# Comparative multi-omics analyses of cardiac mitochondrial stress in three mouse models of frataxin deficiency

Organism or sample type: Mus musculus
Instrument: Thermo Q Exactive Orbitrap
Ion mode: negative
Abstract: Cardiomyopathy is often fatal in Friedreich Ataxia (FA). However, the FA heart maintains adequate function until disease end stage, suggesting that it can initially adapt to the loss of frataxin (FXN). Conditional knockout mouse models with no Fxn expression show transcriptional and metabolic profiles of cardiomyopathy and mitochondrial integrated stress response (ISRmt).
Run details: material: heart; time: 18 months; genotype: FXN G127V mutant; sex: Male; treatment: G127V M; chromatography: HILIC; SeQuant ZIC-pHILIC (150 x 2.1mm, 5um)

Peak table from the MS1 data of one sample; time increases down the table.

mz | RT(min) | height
137.044 | 0.15 | 1.5e4
154.037 | 0.15 | 1.1e4
199.134 | 0.18 | 1.2e4
171.077 | 0.22 | 1.3e4
199.061 | 0.24 | 1.5e4
132.057 | 0.24 | 1.1e4
205.036 | 0.24 | 1.1e4
106.981 | 0.29 | 1.8e4
119.025 | 0.31 | 2.0e4
205.062 | 0.31 | 1.6e4
146.036 | 0.31 | 1.5e4
194.057 | 0.31 | 1.4e4
112.020 | 0.31 | 1.2e4
146.908 | 0.33 | 1.3e4
140.018 | 0.35 | 1.4e4
225.040 | 0.35 | 1.2e4
167.071 | 0.35 | 1.2e4
183.030 | 0.35 | 1.1e4
125.007 | 0.37 | 1.2e4
83.014 | 0.40 | 1.3e4
149.988 | 0.42 | 9.1e4
177.048 | 0.42 | 1.7e4
123.003 | 0.42 | 1.3e4
205.072 | 0.42 | 1.2e4
119.030 | 0.42 | 1.0e4
125.900 | 0.44 | 2.5e4
148.999 | 0.44 | 1.3e4
224.056 | 0.44 | 1.2e4
186.077 | 0.46 | 1.1e4
128.031 | 0.48 | 2.5e4
91.029 | 0.48 | 1.4e4
160.025 | 0.51 | 1.3e4
82.030 | 0.51 | 1.3e4
199.098 | 0.53 | 1.4e4
120.045 | 0.53 | 1.3e4
199.134 | 0.55 | 1.2e4
150.886 | 0.57 | 1.2e4
187.061 | 0.57 | 1.2e4
132.057 | 0.57 | 1.1e4
427.053 | 0.59 | 1.6e4
118.030 | 0.59 | 1.5e4
110.044 | 0.59 | 1.4e4
175.040 | 0.59 | 1.4e4
154.993 | 0.59 | 1.2e4
219.175 | 0.59 | 1.2e4
128.031 | 0.62 | 2.6e4
112.048 | 0.62 | 2.5e4
127.034 | 0.62 | 1.3e4
193.025 | 0.64 | 1.6e4
174.019 | 0.64 | 1.3e4
110.001 | 0.66 | 4.5e4
112.048 | 0.66 | 2.9e4
303.037 | 0.66 | 1.7e4
156.050 | 0.66 | 1.3e4
150.042 | 0.68 | 3.5e4
125.900 | 0.68 | 1.9e4
136.051 | 0.68 | 1.7e4
149.977 | 0.68 | 1.7e4
151.021 | 0.68 | 1.6e4
128.018 | 0.68 | 1.6e4
145.025 | 0.68 | 1.5e4
239.067 | 0.68 | 1.5e4
149.989 | 0.71 | 7.3e4
177.048 | 0.71 | 1.9e4
183.030 | 0.71 | 1.5e4
219.041 | 0.71 | 1.3e4
119.039 | 0.71 | 1.1e4
189.067 | 0.71 | 1.0e4
154.026 | 0.73 | 5.9e4
113.027 | 0.73 | 1.5e4
210.041 | 0.73 | 1.0e4
116.043 | 0.75 | 1.5e4
218.046 | 0.75 | 1.4e4
205.062 | 0.75 | 1.2e4
84.009 | 0.77 | 1.4e4
199.097 | 0.79 | 1.1e4
194.057 | 0.79 | 1.1e4
225.911 | 0.79 | 1.1e4
123.003 | 0.82 | 1.2e4
119.025 | 0.84 | 2.1e4
118.030 | 0.84 | 1.4e4
156.965 | 0.88 | 1.3e4
95.014 | 0.88 | 1.1e4
128.030 | 0.90 | 2.9e4
170.011 | 0.90 | 1.7e4
207.041 | 0.90 | 1.2e4
193.014 | 0.93 | 1.8e4
146.036 | 0.93 | 1.6e4
173.118 | 0.93 | 1.2e4
85.004 | 0.95 | 2.6e4
166.025 | 0.95 | 1.6e4
138.039 | 0.95 | 1.5e4
160.025 | 0.95 | 1.5e4
205.072 | 0.95 | 1.4e4
124.015 | 0.95 | 1.3e4
109.009 | 0.97 | 2.4e4
121.041 | 1.02 | 3.7e4
156.049 | 1.02 | 1.5e4
277.144 | 1.02 | 1.4e4
239.067 | 1.02 | 1.3e4
166.993 | 1.04 | 1.5e4
182.021 | 1.04 | 1.1e4
132.057 | 1.06 | 1.3e4
181.014 | 1.08 | 1.5e4
153.038 | 1.08 | 1.4e4
189.019 | 1.08 | 1.3e4
173.994 | 1.08 | 1.2e4
174.019 | 1.08 | 1.2e4
86.000 | 1.08 | 1.1e4
242.985 | 1.10 | 1.4e4
235.046 | 1.13 | 1.1e4
249.061 | 1.15 | 1.3e4
110.044 | 1.15 | 1.3e4
173.057 | 1.17 | 1.5e4
231.087 | 1.17 | 1.3e4
219.041 | 1.17 | 1.1e4
149.989 | 1.19 | 9.9e4
141.019 | 1.19 | 5.9e4
109.000 | 1.19 | 5.1e4
112.048 | 1.19 | 2.9e4
128.030 | 1.19 | 2.8e4
171.077 | 1.19 | 1.4e4
128.018 | 1.19 | 1.2e4
151.021 | 1.21 | 1.7e4
120.045 | 1.21 | 1.5e4
143.021 | 1.21 | 1.4e4
177.055 | 1.21 | 1.2e4
228.051 | 1.21 | 1.2e4
177.048 | 1.24 | 2.0e4
195.077 | 1.24 | 1.6e4
119.025 | 1.24 | 1.6e4
117.075 | 1.24 | 1.4e4
225.040 | 1.24 | 1.3e4
201.040 | 1.24 | 1.1e4
137.010 | 1.24 | 1.0e4
427.053 | 1.26 | 1.4e4
127.034 | 1.26 | 1.4e4
130.060 | 1.26 | 1.3e4
135.003 | 1.26 | 1.2e4
122.036 | 1.28 | 1.5e4
208.054 | 1.28 | 1.1e4
184.025 | 1.28 | 9.9e3
121.041 | 1.30 | 3.1e4
231.051 | 1.33 | 1.1e4
219.175 | 1.35 | 1.3e4
149.989 | 1.39 | 8.2e4
109.001 | 1.39 | 5.1e4
150.044 | 1.39 | 2.3e4
151.008 | 1.39 | 1.8e4
162.982 | 1.39 | 1.6e4
169.834 | 1.39 | 1.3e4
119.025 | 1.39 | 1.3e4
169.014 | 1.39 | 1.2e4
148.010 | 1.39 | 1.1e4
210.041 | 1.41 | 1.3e4
150.004 | 1.48 | 2.1e4
152.071 | 1.48 | 1.7e4
151.008 | 1.48 | 1.5e4
154.037 | 1.48 | 1.4e4
223.020 | 1.48 | 1.3e4
205.062 | 1.50 | 1.2e4
156.965 | 1.53 | 1.8e4
100.012 | 1.53 | 1.5e4
173.056 | 1.53 | 1.1e4
200.056 | 1.55 | 1.8e4
152.884 | 1.55 | 1.7e4
183.077 | 1.55 | 1.6e4
198.892 | 1.55 | 1.4e4
193.025 | 1.55 | 1.3e4
199.097 | 1.55 | 1.1e4
226.072 | 1.55 | 9.8e3
393.093 | 1.57 | 1.6e4
112.083 | 1.57 | 1.1e4
160.999 | 1.59 | 1.6e4
118.030 | 1.59 | 1.4e4
76.012 | 1.59 | 1.4e4
249.062 | 1.59 | 1.4e4
107.008 | 1.59 | 1.4e4
135.003 | 1.59 | 1.2e4
127.997 | 1.59 | 1.2e4
262.883 | 1.59 | 1.1e4
173.009 | 1.59 | 1.1e4
179.903 | 1.61 | 1.7e4
145.025 | 1.61 | 1.5e4
187.051 | 1.61 | 1.3e4
83.014 | 1.61 | 1.3e4
128.018 | 1.61 | 1.3e4
106.041 | 1.61 | 1.3e4
189.019 | 1.61 | 1.1e4
74.962 | 1.64 | 1.7e4
119.025 | 1.64 | 1.6e4
117.075 | 1.66 | 1.6e4
116.043 | 1.66 | 1.6e4
148.010 | 1.66 | 1.4e4
147.946 | 1.66 | 1.3e4
199.061 | 1.66 | 1.2e4
237.861 | 1.66 | 1.1e4
121.041 | 1.68 | 2.9e4
195.077 | 1.68 | 1.1e4
92.928 | 1.70 | 5.5e4
94.925 | 1.73 | 4.1e4
125.061 | 1.73 | 1.3e4
110.001 | 1.75 | 4.2e4
177.048 | 1.75 | 2.0e4
128.031 | 1.75 | 1.9e4
151.008 | 1.75 | 1.9e4
151.022 | 1.75 | 1.5e4
136.052 | 1.75 | 1.5e4
110.044 | 1.75 | 1.2e4
181.014 | 1.75 | 1.1e4
177.034 | 1.81 | 1.5e4
119.030 | 1.81 | 1.3e4
149.988 | 1.83 | 8.9e4
149.989 | 1.83 | 8.5e4
167.837 | 1.83 | 5.0e4
695.311 | 1.83 | 3.4e4
525.111 | 1.83 | 2.9e4
137.967 | 1.83 | 2.1e4
171.831 | 1.83 | 2.0e4
119.976 | 1.83 | 1.6e4
545.047 | 1.83 | 1.5e4
137.010 | 1.83 | 1.3e4
437.240 | 1.86 | 4.4e4
481.034 | 1.86 | 3.5e4
112.048 | 1.86 | 2.1e4
184.927 | 1.86 | 1.9e4
138.028 | 1.86 | 1.4e4
145.025 | 1.86 | 1.3e4
313.078 | 1.88 | 1.1e5
410.221 | 1.88 | 4.2e4
297.047 | 1.88 | 1.8e4
166.040 | 1.88 | 1.7e4
194.988 | 1.88 | 1.6e4
154.022 | 1.88 | 1.3e4
461.099 | 1.90 | 1.0e5
403.306 | 1.90 | 7.2e4
417.022 | 1.90 | 5.1e4
325.184 | 1.90 | 4.7e4
182.930 | 1.90 | 4.5e4
599.401 | 1.90 | 3.4e4
194.906 | 1.90 | 2.4e4
132.900 | 1.90 | 1.7e4
412.966 | 1.90 | 1.6e4
154.993 | 1.90 | 1.6e4
408.084 | 1.90 | 1.5e4
323.106 | 1.92 | 9.0e4
293.179 | 1.92 | 6.0e4
401.027 | 1.92 | 3.8e4
325.103 | 1.92 | 3.2e4
351.128 | 1.92 | 2.3e4
420.250 | 1.92 | 2.1e4
309.174 | 1.92 | 2.1e4
119.025 | 1.92 | 1.8e4
170.011 | 1.92 | 1.5e4
82.030 | 1.92 | 1.5e4
189.041 | 1.92 | 1.5e4
553.285 | 1.94 | 9.5e4
311.169 | 1.94 | 9.2e4
353.010 | 1.94 | 5.4e4
473.218 | 1.94 | 5.2e4
395.274 | 1.94 | 3.7e4
305.140 | 1.94 | 3.0e4
96.959 | 1.94 | 2.9e4
531.302 | 1.96 | 8.6e4
445.200 | 1.96 | 4.7e4
347.151 | 1.96 | 4.7e4
169.834 | 1.96 | 4.5e4
121.041 | 1.96 | 3.4e4
149.946 | 1.96 | 3.4e4
241.056 | 1.96 | 2.5e4
207.030 | 1.96 | 2.0e4
79.956 | 1.96 | 2.0e4
193.014 | 1.96 | 1.5e4
148.999 | 1.96 | 1.4e4
297.153 | 1.98 | 8.8e4
237.117 | 1.98 | 4.1e4
349.130 | 1.98 | 3.8e4
333.074 | 1.98 | 3.4e4
327.233 | 1.98 | 2.3e4
125.061 | 1.98 | 1.4e4
279.127 | 2.00 | 6.2e4
303.233 | 2.00 | 5.2e4
240.059 | 2.00 | 2.9e4
112.048 | 2.00 | 2.6e4
369.050 | 2.00 | 2.3e4
112.023 | 2.00 | 2.2e4
445.186 | 2.00 | 2.0e4
379.076 | 2.00 | 1.8e4
170.082 | 2.00 | 1.8e4
425.275 | 2.02 | 1.1e5
223.028 | 2.02 | 4.3e4
288.997 | 2.02 | 2.1e4
200.056 | 2.02 | 1.7e4
136.051 | 2.02 | 1.6e4
279.233 | 2.05 | 3.5e4
269.122 | 2.05 | 2.3e4
197.118 | 2.05 | 1.8e4
198.077 | 2.05 | 1.7e4
116.043 | 2.05 | 1.6e4
234.098 | 2.05 | 1.2e4
109.006 | 2.07 | 8.8e4
368.175 | 2.07 | 8.1e4
128.038 | 2.07 | 5.4e4
341.155 | 2.07 | 5.0e4
146.013 | 2.07 | 2.3e4
211.134 | 2.07 | 2.2e4
212.056 | 2.07 | 1.6e4
281.143 | 2.09 | 5.7e4
447.134 | 2.09 | 4.6e4
367.233 | 2.09 | 4.4e4
112.015 | 2.09 | 3.9e4
177.032 | 2.09 | 2.8e4
163.999 | 2.09 | 1.8e4
83.014 | 2.09 | 1.7e4
343.152 | 2.09 | 1.6e4
146.987 | 2.11 | 2.8e4
253.217 | 2.11 | 2.3e4
253.181 | 2.11 | 1.6e4
274.980 | 2.13 | 6.8e4
269.212 | 2.13 | 4.4e4
267.196 | 2.13 | 4.1e4
249.186 | 2.13 | 3.6e4
247.170 | 2.13 | 2.7e4
177.047 | 2.13 | 2.0e4
229.181 | 2.13 | 1.5e4
173.057 | 2.13 | 1.5e4
203.046 | 2.13 | 1.3e4
183.066 | 2.13 | 1.3e4
237.186 | 2.15 | 5.6e4
225.186 | 2.15 | 4.5e4
225.062 | 2.15 | 3.8e4
277.144 | 2.15 | 1.8e4
166.025 | 2.15 | 1.7e4
582.377 | 2.17 | 8.0e4
223.170 | 2.17 | 7.0e4
213.186 | 2.17 | 6.6e4
237.149 | 2.17 | 5.3e4
233.046 | 2.17 | 3.7e4
295.228 | 2.17 | 3.5e4
297.243 | 2.17 | 2.8e4
265.181 | 2.17 | 2.0e4
211.170 | 2.19 | 3.3e4
243.196 | 2.19 | 2.4e4
183.041 | 2.19 | 1.7e4
689.359 | 2.19 | 1.7e4
221.155 | 2.19 | 1.7e4
293.212 | 2.19 | 1.7e4
241.181 | 2.22 | 1.1e5
109.000 | 2.22 | 3.4e4
143.054 | 2.22 | 2.0e4
125.044 | 2.22 | 1.6e4
166.993 | 2.22 | 1.6e4
583.380 | 2.24 | 3.0e4
601.307 | 2.24 | 1.9e4
223.134 | 2.24 | 1.8e4
100.986 | 2.24 | 1.6e4
561.312 | 2.24 | 1.3e4
138.039 | 2.24 | 1.3e4
110.044 | 2.24 | 1.2e4
197.155 | 2.26 | 6.1e4
121.041 | 2.26 | 3.0e4
271.228 | 2.26 | 2.3e4
128.018 | 2.26 | 1.4e4
274.112 | 2.28 | 2.7e4
517.286 | 2.28 | 2.0e4
130.014 | 2.28 | 1.8e4
557.281 | 2.28 | 1.5e4
313.181 | 2.30 | 2.3e4
201.149 | 2.30 | 2.2e4
119.039 | 2.30 | 1.4e4
215.165 | 2.32 | 9.4e4
149.988 | 2.32 | 9.1e4
209.118 | 2.32 | 6.5e4
185.155 | 2.32 | 5.8e4
109.000 | 2.32 | 4.8e4
195.139 | 2.32 | 3.2e4
112.988 | 2.32 | 2.8e4
473.260 | 2.32 | 2.1e4
277.976 | 2.32 | 2.0e4
151.008 | 2.32 | 1.7e4
102.028 | 2.32 | 1.6e4
253.093 | 2.32 | 1.3e4
187.072 | 2.32 | 1.2e4
554.346 | 2.35 | 5.6e4
255.010 | 2.35 | 5.5e4
154.025 | 2.35 | 4.6e4
429.233 | 2.35 | 1.9e4
149.977 | 2.35 | 1.7e4
145.999 | 2.35 | 1.4e4
183.139 | 2.39 | 4.0e4
272.096 | 2.39 | 2.1e4
140.072 | 2.39 | 1.6e4
162.982 | 2.41 | 7.6e4
118.992 | 2.41 | 4.0e4
311.223 | 2.41 | 2.3e4
177.905 | 2.41 | 2.0e4
225.007 | 2.41 | 1.6e4
229.144 | 2.41 | 1.6e4
273.076 | 2.41 | 1.5e4
122.061 | 2.41 | 1.1e4
